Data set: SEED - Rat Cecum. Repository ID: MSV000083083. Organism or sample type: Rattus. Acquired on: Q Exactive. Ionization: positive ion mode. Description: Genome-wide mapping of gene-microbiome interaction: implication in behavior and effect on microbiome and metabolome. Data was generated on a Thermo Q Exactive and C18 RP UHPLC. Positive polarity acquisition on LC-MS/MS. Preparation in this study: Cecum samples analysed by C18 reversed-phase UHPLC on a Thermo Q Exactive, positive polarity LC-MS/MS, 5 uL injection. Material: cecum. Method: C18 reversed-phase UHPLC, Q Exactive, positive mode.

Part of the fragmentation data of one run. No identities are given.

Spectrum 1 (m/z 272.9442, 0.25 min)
{"m_z": [90.9767,214.0063,135.9771,204.9571,215.9649,84.0809,215.0095,129.1386,128.1071,199.1801,112.1124], "RelativeIntensity": [100,38,16,7,4,4,4,3,2,2,1]}

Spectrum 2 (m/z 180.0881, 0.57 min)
{"m_z": [180.0881,56.9653,162.0555,140.0679,116.9726,97.9914,116.0014,155.9742,156.9698,72.9374,139.9881], "RelativeIntensity": [100,20,14,12,9,7,6,6,4,4,4]}

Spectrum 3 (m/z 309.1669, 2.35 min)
{"m_z": [209.1283,266.8594,110.0705,137.9876,101.0889,75.9816,51.9966], "RelativeIntensity": [100,55,44,43,37,35,34]}

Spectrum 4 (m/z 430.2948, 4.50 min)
{"m_z": [412.2847,430.2923,337.2517,76.0395,319.2429,158.0810,133.1012,209.1324,227.1802,227.1446,93.0699,213.1644,243.1731,171.1164,201.1629,179.9026,97.0592,105.8833,144.0977,54.0449], "RelativeIntensity": [100,80,60,50,24,21,20,18,17,17,16,15,14,14,12,12,12,12,10,9]}

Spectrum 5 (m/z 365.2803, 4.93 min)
{"m_z": [262.2124,126.0526,307.2719,240.2332,153.8272,124.0920,56.9293], "RelativeIntensity": [100,95,85,73,15,13,12]}

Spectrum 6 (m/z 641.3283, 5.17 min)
{"m_z": [224.0656,337.1502,212.0655,315.1671,225.0700,349.1504,407.6693,519.3994,234.8367,184.7831,150.1424], "RelativeIntensity": [100,49,31,19,7,7,7,6,6,5,4]}

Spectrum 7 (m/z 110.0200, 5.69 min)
{"m_z": [87.0041,96.0093,77.9990,72.9372,67.0546,69.0451,90.9477,86.0066], "RelativeIntensity": [100,11,11,3,2,2,2,2]}

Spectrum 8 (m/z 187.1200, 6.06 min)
{"m_z": [187.1231,88.0217,163.9884,67.0266,94.9552,57.0799], "RelativeIntensity": [100,25,13,3,3,3]}

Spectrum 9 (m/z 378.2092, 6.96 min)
{"m_z": [337.1822,335.1681,355.1946,366.4090,356.2047,68.9554,94.0970,139.9972,87.0304,70.0168,94.9151], "RelativeIntensity": [100,39,36,9,8,7,7,7,6,6,6]}

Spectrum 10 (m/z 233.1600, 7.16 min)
{"m_z": [174.1284,148.1125], "RelativeIntensity": [100,31]}

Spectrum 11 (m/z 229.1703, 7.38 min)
{"m_z": [229.1703,128.8535], "RelativeIntensity": [100,4]}

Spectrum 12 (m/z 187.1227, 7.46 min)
{"m_z": [187.1230,163.9883,88.0217,122.9643,83.0859,123.9641,172.0997,145.9803,60.9656,50.9418], "RelativeIntensity": [100,15,14,11,4,3,2,2,2,2]}
